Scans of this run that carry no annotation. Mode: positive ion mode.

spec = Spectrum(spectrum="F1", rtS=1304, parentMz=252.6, mass_to_charge=[119.2,126.2,133.1,144.2,172.9,196.9,200.9,208.9,212.6,223.8,234.9,243.7,247.8,252.9], h=[27,82,28,28,39,100,31,57,34,46,40,50,82,49])

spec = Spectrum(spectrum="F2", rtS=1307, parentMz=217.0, mass_to_charge=[71.7,99.8,118.1,142.6,157.0,159.4,160.0,174.9,188.2,193.7,196.2,199.0,212.0,216.6], h=[6,100,25,3,7,11,9,37,7,3,5,25,4,4])

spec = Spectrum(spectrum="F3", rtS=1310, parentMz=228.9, mass_to_charge=[82.8,110.9,126.8,128.3,128.9,140.8,146.7,187.4,192.9,210.4,211.0,220.3,227.0,229.0], h=[17,8,6,13,64,21,100,7,45,70,84,9,5,15])

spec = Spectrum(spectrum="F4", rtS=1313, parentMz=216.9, mass_to_charge=[70.3,99.8,118.2,142.8,157.1,158.2,159.8,161.0,168.6,174.1,175.1,193.6,198.9,217.2], h=[6,100,14,9,17,8,56,8,5,13,17,9,46,5])

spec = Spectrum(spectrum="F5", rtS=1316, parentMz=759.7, mass_to_charge=[428.2,496.3,499.5,572.1,591.4,617.3,649.2,688.0,690.1,701.2,717.0,742.1,746.2,750.6], h=[25,40,45,22,28,22,33,31,33,35,28,24,100,20])

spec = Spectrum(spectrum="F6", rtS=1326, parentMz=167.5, mass_to_charge=[69.7,106.9,120.8,124.9,125.8,136.9,138.8,143.5,148.8,149.9,161.6,165.9,167.8], h=[3,2,6,23,27,3,28,58,100,7,12,12,15])

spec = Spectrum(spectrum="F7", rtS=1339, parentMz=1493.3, mass_to_charge=[656.9,851.2,958.1,1209.3,1284.9,1374.2,1402.7,1434.6,1448.2,1457.6,1474.0,1475.5], h=[31,36,21,13,19,20,6,10,20,5,100,22])

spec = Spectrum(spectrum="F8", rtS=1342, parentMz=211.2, mass_to_charge=[70.0,71.0,85.9,138.1,141.0,154.8,165.0,166.8,175.0,178.2,183.0,192.3,193.0,194.1], h=[27,7,31,12,7,22,6,7,8,7,100,6,36,22])

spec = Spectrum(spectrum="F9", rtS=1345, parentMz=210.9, mass_to_charge=[69.9,86.0,110.9,126.9,138.2,154.1,154.9,166.1,166.9,181.5,183.0,193.1,194.0,211.0], h=[30,41,4,14,7,4,17,5,4,4,100,45,18,6])

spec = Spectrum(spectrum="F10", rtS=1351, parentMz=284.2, mass_to_charge=[115.0,130.1,132.1,152.9,153.5,170.0,222.9,238.4,239.1,256.1,266.9], h=[4,100,31,3,4,34,2,4,3,7,4])

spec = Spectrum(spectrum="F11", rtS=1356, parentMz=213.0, mass_to_charge=[72.1,85.9,114.1,167.9,184.0,185.0,194.9,197.0,213.1], h=[14,6,3,73,7,100,2,4,5])

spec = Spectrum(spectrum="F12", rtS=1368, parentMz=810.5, mass_to_charge=[363.7,471.1,482.9,558.3,657.6,679.4,690.7,743.1,752.3,761.5,766.8,781.2,790.6,792.3], h=[94,67,45,44,47,29,21,100,58,33,52,23,41,48])

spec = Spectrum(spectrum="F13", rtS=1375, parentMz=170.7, mass_to_charge=[71.9,82.9,88.8,92.1,92.9,98.7,112.9,129.7,133.0,134.1,143.0,145.1,146.4,159.6], h=[13,39,100,68,18,34,17,17,12,24,35,11,20,24])

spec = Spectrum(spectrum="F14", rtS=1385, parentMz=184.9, mass_to_charge=[57.0,68.9,71.0,79.0,81.0,87.0,88.7,96.9,97.7,98.9,125.0,139.8,161.8,166.9], h=[4,46,11,6,35,11,5,5,4,100,3,8,5,3])

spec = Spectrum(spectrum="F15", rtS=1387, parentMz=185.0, mass_to_charge=[56.9,58.6,68.9,70.9,79.0,80.9,86.9,98.2,98.9,137.9,158.3,161.7], h=[6,3,52,18,2,43,12,13,100,3,11,3])

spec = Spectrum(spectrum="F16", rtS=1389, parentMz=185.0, mass_to_charge=[56.9,68.8,71.0,79.0,81.0,86.7,98.2,99.0,123.1,137.0,139.7,157.1,161.1,179.3], h=[3,49,13,3,54,10,4,100,5,2,4,2,2,4])

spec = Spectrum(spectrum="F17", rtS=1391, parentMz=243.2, mass_to_charge=[172.1,173.0,174.0,179.0,188.3,189.5,190.1,199.0,200.0,216.1,217.5,224.8,228.8,243.1], h=[70,11,11,8,7,10,13,12,100,77,11,8,8,43])

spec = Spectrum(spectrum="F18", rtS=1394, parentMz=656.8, mass_to_charge=[210.7,227.2,356.0,533.4,539.5,545.4,588.2,612.4,622.1,624.8,626.5,637.9,642.0], h=[12,11,19,34,25,9,35,12,50,22,58,100,7])

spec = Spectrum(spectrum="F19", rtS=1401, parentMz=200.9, mass_to_charge=[82.7,100.7,110.9,128.0,128.8,146.8,158.8,162.8,164.9,173.0,175.8,176.6,181.9,182.8], h=[4,3,14,5,100,18,10,3,7,6,8,4,7,34])

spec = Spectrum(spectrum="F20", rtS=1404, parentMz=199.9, mass_to_charge=[73.9,85.8,140.3,157.9,158.8,166.9,171.2,175.8,176.6,181.1,182.0,183.1,194.2,200.2], h=[11,14,16,10,100,21,8,43,68,12,16,14,21,21])

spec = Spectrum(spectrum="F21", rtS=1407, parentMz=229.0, mass_to_charge=[82.7,110.8,114.3,128.6,140.6,145.2,146.8,168.8,187.2,192.9,201.0,204.6,210.1,210.9], h=[9,5,6,62,16,9,100,5,13,17,7,6,32,84])

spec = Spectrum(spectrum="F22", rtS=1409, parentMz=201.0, mass_to_charge=[110.7,126.1,127.4,128.8,133.1,146.8,164.7,174.9,176.7,177.5,182.9,201.3], h=[19,4,3,100,2,13,5,3,6,3,31,4])

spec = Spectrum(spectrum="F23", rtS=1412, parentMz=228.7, mass_to_charge=[107.1,128.8,140.7,145.2,146.7,154.6,169.1,186.9,192.9,196.3,199.5,204.5,210.1,210.9], h=[7,32,13,12,100,8,14,11,18,9,9,17,51,99])

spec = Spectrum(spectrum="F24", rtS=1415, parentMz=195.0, mass_to_charge=[57.9,70.0,110.1,119.0,135.1,138.1,152.9,167.1,170.8,171.7,175.9,176.8,182.9,195.1], h=[9,6,8,5,76,100,5,7,6,10,5,11,5,8])

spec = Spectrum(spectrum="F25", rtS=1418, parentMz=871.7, mass_to_charge=[372.7,572.4,695.0,720.5,727.0,753.0,786.2,802.8,812.8,814.6,827.2,843.3,853.4,858.6], h=[63,37,34,100,59,43,45,44,58,33,60,63,84,40])

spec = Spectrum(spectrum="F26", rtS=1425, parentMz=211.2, mass_to_charge=[70.1,85.8,94.1,138.3,149.3,154.9,166.3,183.1,192.1,193.0,194.0,196.2,209.0,211.1], h=[24,62,9,10,12,28,11,100,10,40,32,10,17,24])

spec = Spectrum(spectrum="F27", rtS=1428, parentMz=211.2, mass_to_charge=[70.0,80.7,86.0,126.9,128.5,137.9,140.0,154.9,168.8,183.0,184.0,193.0,194.1,210.8], h=[46,7,27,11,9,15,9,12,11,100,13,47,30,7])

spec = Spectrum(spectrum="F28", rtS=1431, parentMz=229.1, mass_to_charge=[100.7,110.9,124.4,128.8,140.8,146.7,175.8,193.0,200.2,210.0,210.9,214.8,216.0,229.0], h=[14,8,5,82,15,47,5,25,10,24,100,5,5,5])

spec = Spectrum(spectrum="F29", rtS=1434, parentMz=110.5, mass_to_charge=[55.0,64.9,82.9,98.2,99.2,104.7,105.5,106.6,107.3,108.1], h=[6,2,7,100,10,10,3,11,6,7])

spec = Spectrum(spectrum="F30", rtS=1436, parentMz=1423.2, mass_to_charge=[571.2,946.0,978.8,996.6,1066.6,1077.6,1142.1,1191.1,1273.2,1286.3,1290.0,1290.9,1322.1,1339.5], h=[35,52,57,44,82,39,40,60,36,81,100,31,41,62])

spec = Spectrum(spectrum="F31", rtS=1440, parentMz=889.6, mass_to_charge=[428.1,746.8,761.5,778.0,798.1,803.9,821.3,826.5,831.1,841.9,853.6,859.2,867.4,870.2], h=[51,77,55,85,60,69,42,64,57,49,100,41,81,52])

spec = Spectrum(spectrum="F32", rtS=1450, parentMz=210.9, mass_to_charge=[70.1,86.0,128.9,138.2,140.9,154.9,165.0,165.9,166.9,183.0,192.9,194.0,198.9,210.7], h=[23,22,7,14,8,14,7,9,7,100,48,32,7,15])

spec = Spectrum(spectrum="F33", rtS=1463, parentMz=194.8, mass_to_charge=[57.9,70.4,105.8,110.0,113.0,135.1,136.2,137.9,149.2,152.3,167.2,177.0,180.8,183.3], h=[13,12,6,6,9,94,8,100,10,6,5,8,7,27])

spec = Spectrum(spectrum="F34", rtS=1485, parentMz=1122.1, mass_to_charge=[654.9,666.9,677.9,745.6,778.0,857.5,878.2,879.0,880.0,889.8,990.0,990.7,991.4,1109.5], h=[5,6,4,6,25,5,17,6,3,12,100,14,10,9])

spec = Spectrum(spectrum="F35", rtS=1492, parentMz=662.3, mass_to_charge=[415.4,434.2,444.3,544.1,545.5,566.0,594.2,617.8,621.2,625.8,630.1,631.6,643.2,645.0], h=[26,97,38,33,100,22,45,46,41,15,42,34,11,99])

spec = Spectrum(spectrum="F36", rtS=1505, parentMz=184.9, mass_to_charge=[69.0,80.9,86.1,95.3,98.9,111.4,139.7,152.0,161.5,165.9,167.0,170.2,179.4,185.0], h=[37,23,17,28,100,28,22,17,27,16,64,21,16,51])

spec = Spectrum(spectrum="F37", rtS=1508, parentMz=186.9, mass_to_charge=[110.9,128.9,135.8,141.9,142.8,145.9,158.8,163.8,168.1,168.9,172.9,180.9,181.6,186.9], h=[16,49,19,13,14,17,17,33,45,100,44,33,79,65])

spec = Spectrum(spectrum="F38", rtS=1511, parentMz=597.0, mass_to_charge=[227.5,264.9,301.2,452.9,493.2,533.1,551.3,552.1,567.2,574.6,578.0,579.0,579.8,597.0], h=[8,10,45,24,51,10,18,18,12,11,19,100,22,7])

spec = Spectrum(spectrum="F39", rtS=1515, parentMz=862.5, mass_to_charge=[388.2,568.5,603.7,620.3,708.1,777.7,789.7,794.7,799.3,805.2,810.8,819.3,834.8,844.6], h=[44,19,24,42,48,18,100,22,30,69,37,52,29,37])

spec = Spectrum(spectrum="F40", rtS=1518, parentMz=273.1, mass_to_charge=[159.0,172.8,184.9,206.9,214.6,229.0,234.9,240.3,245.2,250.6,253.9,255.3,258.8,272.7], h=[14,8,7,11,16,10,27,9,39,9,12,21,13,100])

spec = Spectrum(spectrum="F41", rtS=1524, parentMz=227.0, mass_to_charge=[68.1,86.0,100.1,113.9,154.1,158.7,170.9,181.1,182.0,197.0,197.9,199.0,209.0,210.1], h=[3,18,5,2,4,17,10,5,100,4,3,46,51,3])

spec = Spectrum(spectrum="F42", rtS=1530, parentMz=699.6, mass_to_charge=[375.1,492.1,571.3,600.6,630.9,642.2,644.2,649.5,656.4,663.0,671.8,681.2,682.0,699.3], h=[16,24,100,27,24,15,19,25,39,34,46,19,13,62])

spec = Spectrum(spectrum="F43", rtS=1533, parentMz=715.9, mass_to_charge=[499.9,544.1,558.4,579.7,599.5,601.9,616.2,640.7,646.6,651.4,665.1,665.8,687.1,698.2], h=[30,100,82,13,41,28,36,32,39,42,21,21,24,66])

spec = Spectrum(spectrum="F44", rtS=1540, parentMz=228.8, mass_to_charge=[82.7,92.6,101.1,128.8,140.9,146.8,159.0,182.4,189.7,192.8,200.2,210.1,211.0,228.4], h=[9,4,5,40,14,63,7,6,6,4,7,38,100,11])

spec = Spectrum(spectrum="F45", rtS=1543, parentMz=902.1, mass_to_charge=[611.3,626.7,647.2,679.0,707.0,710.3,803.4,813.8,815.5,855.1,865.5,883.8,884.6,885.5], h=[88,38,40,49,63,41,29,34,100,36,58,25,32,50])

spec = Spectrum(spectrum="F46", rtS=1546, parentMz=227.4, mass_to_charge=[85.9,91.0,100.0,116.9,143.0,158.6,166.9,171.1,181.9,196.9,199.2,202.6,209.0,210.0], h=[22,13,20,7,6,29,5,5,11,6,23,5,100,7])

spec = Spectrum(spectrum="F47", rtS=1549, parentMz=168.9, mass_to_charge=[71.0,98.7,107.0,112.9,123.4,124.8,127.1,141.0,144.1,145.6,150.0,151.0,151.9,153.0], h=[11,19,6,25,7,10,10,100,22,13,14,14,9,10])

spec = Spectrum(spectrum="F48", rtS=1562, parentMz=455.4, mass_to_charge=[268.9,283.1,312.9,314.6,333.8,361.2,361.9,370.2,396.2,422.3,426.8,429.7,436.2,437.1], h=[94,49,75,34,64,29,66,35,94,71,100,31,41,79])

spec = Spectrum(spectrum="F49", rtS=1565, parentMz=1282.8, mass_to_charge=[805.6,1028.3,1193.5,1246.8,1254.1,1264.6,1281.0], h=[29,12,100,12,18,5,11])

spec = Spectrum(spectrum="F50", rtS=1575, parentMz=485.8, mass_to_charge=[247.6,293.3,297.0,398.3,407.1,411.2,416.9,433.3,450.9,451.7,458.2,467.1,468.2,472.4], h=[18,54,36,31,28,79,25,17,32,76,21,61,100,36])

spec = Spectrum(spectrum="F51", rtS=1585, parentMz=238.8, mass_to_charge=[116.1,117.8,163.3,168.1,169.0,177.1,179.7,182.9,197.4,210.8,213.3,221.0,222.2,239.1], h=[13,12,12,17,32,11,11,23,10,26,15,88,15,100])

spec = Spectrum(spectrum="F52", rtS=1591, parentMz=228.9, mass_to_charge=[82.9,88.0,111.0,121.0,128.7,139.2,140.7,146.8,193.0,201.8,204.9,210.1,211.0,229.1], h=[4,5,8,4,26,4,7,46,13,4,7,29,100,8])

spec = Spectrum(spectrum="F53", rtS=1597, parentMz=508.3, mass_to_charge=[286.0,321.9,335.8,367.9,381.3,404.9,458.9,465.4,466.5,479.2,481.6,490.1,506.7,508.0], h=[21,12,13,12,21,29,19,12,14,21,13,30,25,100])

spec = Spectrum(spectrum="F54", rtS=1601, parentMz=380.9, mass_to_charge=[173.3,185.1,209.9,224.8,247.1,256.6,282.9,320.9,333.9,335.2,336.3,352.6,353.3,358.3], h=[13,13,13,24,12,23,15,13,57,23,50,100,45,71])

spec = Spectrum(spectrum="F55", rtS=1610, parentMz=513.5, mass_to_charge=[305.9,308.5,392.0,395.5,398.3,409.0,410.6,428.2,430.2,445.0,445.9,455.3,496.3,509.2], h=[28,50,40,33,46,33,27,24,30,55,27,48,100,36])

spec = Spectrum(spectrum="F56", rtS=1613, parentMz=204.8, mass_to_charge=[105.2,144.3,159.0,160.0,164.8,175.7,176.8,178.8,187.2,189.0,190.0,194.7,195.8,205.1], h=[21,55,53,55,45,61,74,100,21,50,42,89,32,62])

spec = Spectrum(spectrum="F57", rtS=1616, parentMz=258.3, mass_to_charge=[109.0,161.2,169.5,202.0,212.7,215.7,234.7,238.9,241.1,242.1,243.8,254.7,256.1,258.2], h=[41,55,44,34,31,44,37,39,65,38,48,42,44,100])

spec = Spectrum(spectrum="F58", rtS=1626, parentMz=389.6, mass_to_charge=[154.7,202.8,235.2,266.0,276.6,297.2,320.9,323.0,329.4,361.3,369.4,371.4,372.4,389.2], h=[16,21,15,27,16,19,27,13,22,42,18,40,18,100])

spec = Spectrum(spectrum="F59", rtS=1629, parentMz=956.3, mass_to_charge=[531.5,763.7,809.7,826.8,830.2,850.9,871.1,883.1,887.7,888.6,900.8,909.7,937.9,939.2], h=[21,17,49,25,28,28,17,26,37,53,27,26,100,18])

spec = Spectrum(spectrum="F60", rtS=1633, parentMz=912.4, mass_to_charge=[283.1,597.6,669.6,671.6,739.9,829.1,844.2,856.8,862.1,862.7,866.5,893.5,894.4,895.4], h=[100,27,54,30,30,52,41,36,44,49,70,30,29,29])

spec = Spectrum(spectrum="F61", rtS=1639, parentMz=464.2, mass_to_charge=[204.9,211.2,213.2,225.1,227.0,229.0,243.0,256.9,321.1,328.0,339.2,354.1,355.9,382.1], h=[7,5,9,10,5,12,6,13,29,8,100,7,7,7])

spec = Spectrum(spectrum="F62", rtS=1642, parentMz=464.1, mass_to_charge=[160.9,225.2,229.1,243.1,257.2,321.1,328.1,338.7,339.3,342.0,368.1,382.1,412.4,446.1], h=[7,7,10,6,5,21,5,10,100,4,8,7,5,6])

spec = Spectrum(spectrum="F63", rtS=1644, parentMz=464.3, mass_to_charge=[199.2,203.1,208.1,211.1,229.2,243.0,251.0,302.0,315.9,321.3,328.0,339.2,356.2,367.9], h=[7,12,9,16,8,8,6,6,10,34,16,100,7,14])

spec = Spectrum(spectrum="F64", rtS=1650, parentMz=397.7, mass_to_charge=[178.8,265.8,308.2,324.9,330.2,339.0,354.1,361.4,367.1,368.9,370.3,371.4,378.8,382.9], h=[89,35,22,91,67,100,19,78,73,26,75,33,59,92])

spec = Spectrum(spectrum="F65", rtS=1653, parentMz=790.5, mass_to_charge=[333.0,414.8,576.5,657.9,672.0,678.2,695.7,703.0,730.1,740.5,743.9,747.1,776.5,786.9], h=[85,46,96,100,58,69,85,73,66,39,51,45,82,71])

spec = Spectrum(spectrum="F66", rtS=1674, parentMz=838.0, mass_to_charge=[283.1,424.9,520.1,522.2,535.4,537.2,700.7,701.8,752.1,785.8,787.3,788.2,819.5,820.5], h=[22,49,48,48,48,96,24,25,53,28,27,36,100,71])

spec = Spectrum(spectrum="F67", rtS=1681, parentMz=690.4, mass_to_charge=[341.2,432.3,476.8,553.7,554.7,571.2,604.5,622.6,639.7,648.0,663.6,664.8,672.4,674.9], h=[8,45,59,24,24,84,48,27,17,45,14,22,100,10])

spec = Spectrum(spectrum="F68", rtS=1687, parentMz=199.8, mass_to_charge=[73.9,99.9,157.0,158.0,158.8,162.3,171.0,175.1,176.0,176.7,181.1,184.4,192.0,200.0], h=[7,7,8,22,100,17,14,11,8,78,39,12,22,24])

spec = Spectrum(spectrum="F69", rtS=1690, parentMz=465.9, mass_to_charge=[346.0,355.2,362.9,372.4,373.2,381.0,400.6,412.1,419.1,420.3,421.3,422.4,430.0,448.1], h=[9,100,10,25,60,13,10,11,9,17,14,10,19,10])

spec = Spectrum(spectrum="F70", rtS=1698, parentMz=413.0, mass_to_charge=[209.4,223.3,227.1,239.0,241.0,264.0,284.0,295.1,309.3,319.2,320.2,337.1,338.2,394.1], h=[4,3,7,2,4,3,3,3,3,26,11,100,21,3])

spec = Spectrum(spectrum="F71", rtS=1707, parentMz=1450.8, mass_to_charge=[972.6,1185.5,1271.5,1324.3,1331.3,1348.1,1365.8,1381.0,1382.9,1404.1,1408.6,1414.1,1422.1,1431.4], h=[27,41,18,19,36,25,64,21,40,18,23,47,20,100])

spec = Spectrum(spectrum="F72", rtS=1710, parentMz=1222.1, mass_to_charge=[678.2,877.9,889.4,890.5,978.1,979.2,989.5,990.1,1021.4,1070.2,1090.0,1091.2,1204.2,1222.0], h=[9,26,19,16,49,9,6,45,9,8,100,7,9,33])

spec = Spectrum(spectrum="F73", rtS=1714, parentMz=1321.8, mass_to_charge=[766.1,854.7,865.7,878.2,958.0,978.0,990.0,991.0,1067.4,1090.1,1190.1,1191.1,1209.7,1292.6], h=[9,13,14,23,14,14,24,10,13,24,100,24,10,12])

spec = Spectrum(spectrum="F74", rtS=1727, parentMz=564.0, mass_to_charge=[353.2,395.8,400.4,427.5,491.5,496.9,502.0,509.6,515.5,519.0,520.2,536.6,546.4,559.3], h=[26,100,26,29,26,21,32,30,35,41,27,64,33,62])

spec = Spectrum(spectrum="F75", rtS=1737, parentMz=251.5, mass_to_charge=[152.0,153.2,192.9,194.2,200.2,209.2,214.7,223.2,223.9,227.6,233.1,233.9,245.6,251.3], h=[45,27,20,28,24,23,38,23,20,26,88,43,33,100])

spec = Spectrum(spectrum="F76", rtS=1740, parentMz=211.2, mass_to_charge=[70.0,86.0,110.8,113.8,126.8,128.8,138.2,155.0,166.4,170.4,183.1,192.8,194.2,204.8], h=[52,46,5,6,12,12,21,17,10,8,100,56,44,6])

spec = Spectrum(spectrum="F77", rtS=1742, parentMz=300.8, mass_to_charge=[95.2,118.8,175.8,219.9,227.3,244.4,259.0,276.7,281.7,282.9,286.3,287.6,295.4,301.1], h=[35,17,25,20,27,48,17,40,27,96,25,28,17,100])

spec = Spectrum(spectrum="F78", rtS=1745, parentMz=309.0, mass_to_charge=[223.2,233.0,240.7,245.8,251.7,268.6,280.3,282.1,284.5,290.1,291.2,293.9,302.6,309.3], h=[25,37,28,32,53,45,100,40,40,46,51,35,35,70])

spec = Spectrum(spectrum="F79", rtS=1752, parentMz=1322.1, mass_to_charge=[614.0,646.1,666.0,978.1,990.2,1077.9,1078.5,1089.8,1090.9,1190.0,1191.1,1207.8,1240.5,1271.4], h=[12,36,19,23,44,48,17,74,64,100,23,26,11,12])

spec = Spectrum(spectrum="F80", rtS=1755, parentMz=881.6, mass_to_charge=[327.0,549.9,625.0,653.8,744.7,755.9,813.0,814.6,816.9,835.1,854.1,861.6,880.0,881.7], h=[48,55,48,69,47,38,79,36,59,39,34,31,48,100])

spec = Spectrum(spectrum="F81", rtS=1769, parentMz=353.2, mass_to_charge=[226.9,235.3,243.1,244.9,249.3,253.0,271.1,279.0,285.1,297.1,307.1,317.2,334.3,335.2], h=[2,7,3,13,3,26,64,4,9,5,3,38,4,100])

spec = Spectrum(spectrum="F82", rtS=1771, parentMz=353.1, mass_to_charge=[211.3,235.1,245.1,252.4,253.0,261.0,270.2,271.0,278.9,285.2,297.1,317.2,334.1,335.1], h=[3,6,3,3,25,3,3,75,2,5,7,35,6,100])

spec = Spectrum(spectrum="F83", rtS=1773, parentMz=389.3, mass_to_charge=[118.8,245.1,253.2,271.0,296.8,311.0,317.2,335.2,352.4,353.2,371.1], h=[2,5,6,30,4,3,8,42,7,100,53])

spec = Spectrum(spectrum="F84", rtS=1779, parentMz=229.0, mass_to_charge=[101.0,127.9,128.9,139.0,141.0,146.8,169.2,172.3,186.0,192.2,192.9,205.1,210.8,229.1], h=[4,4,50,5,11,54,4,5,3,6,21,10,100,13])

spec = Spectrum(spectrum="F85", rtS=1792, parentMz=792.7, mass_to_charge=[365.3,529.7,586.0,611.8,674.3,675.1,691.9,706.7,722.9,735.1,743.0,747.4,749.3,792.4], h=[13,15,34,17,17,100,12,61,31,51,22,21,13,71])

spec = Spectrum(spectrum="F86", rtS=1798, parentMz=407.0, mass_to_charge=[317.0,325.0,335.1,353.2,365.1,371.1,384.8,388.0,389.0,407.3], h=[5,4,3,74,5,38,3,5,100,2])

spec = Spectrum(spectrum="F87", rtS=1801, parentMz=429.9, mass_to_charge=[311.2,324.2,342.7,352.5,355.8,357.6,358.6,359.6,367.1,381.8,384.1,411.2,412.0,423.6], h=[25,9,17,9,12,28,100,41,12,10,9,12,38,8])

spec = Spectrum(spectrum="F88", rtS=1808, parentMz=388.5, mass_to_charge=[168.9,302.4,319.9,327.0,330.3,341.8,346.2,347.5,356.6,369.0,370.6,379.2,382.4,388.3], h=[7,5,6,6,7,7,12,5,8,7,14,13,8,100])

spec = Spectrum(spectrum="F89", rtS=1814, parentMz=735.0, mass_to_charge=[339.2,445.4,466.3,534.2,552.9,592.2,596.9,608.2,621.1,624.1,638.7,687.7,716.3,719.0], h=[31,27,23,26,43,21,51,54,95,53,60,100,39,24])

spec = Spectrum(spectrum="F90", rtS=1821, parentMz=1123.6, mass_to_charge=[667.1,724.1,878.8,891.0,964.4,990.9,992.0,1087.9], h=[9,8,24,100,3,80,29,3])

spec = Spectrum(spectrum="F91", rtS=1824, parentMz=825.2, mass_to_charge=[262.2,332.8,516.5,571.2,572.5,590.1,620.5,640.5,709.2,739.1,746.7,756.7,807.3,812.1], h=[34,38,34,59,41,43,44,67,42,69,44,100,27,37])

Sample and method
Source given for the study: lichen-associated bacterial communities
Mass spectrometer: Ion trap LC/MS Thermo
Preparation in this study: Bacterial extracts analysed by LC-MS on a Thermo ion trap instrument in positive ionisation mode.
This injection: method: positive mode, ion trap LC-MS
Project: lichen-associated bacterial communities extracts positive mode
MassIVE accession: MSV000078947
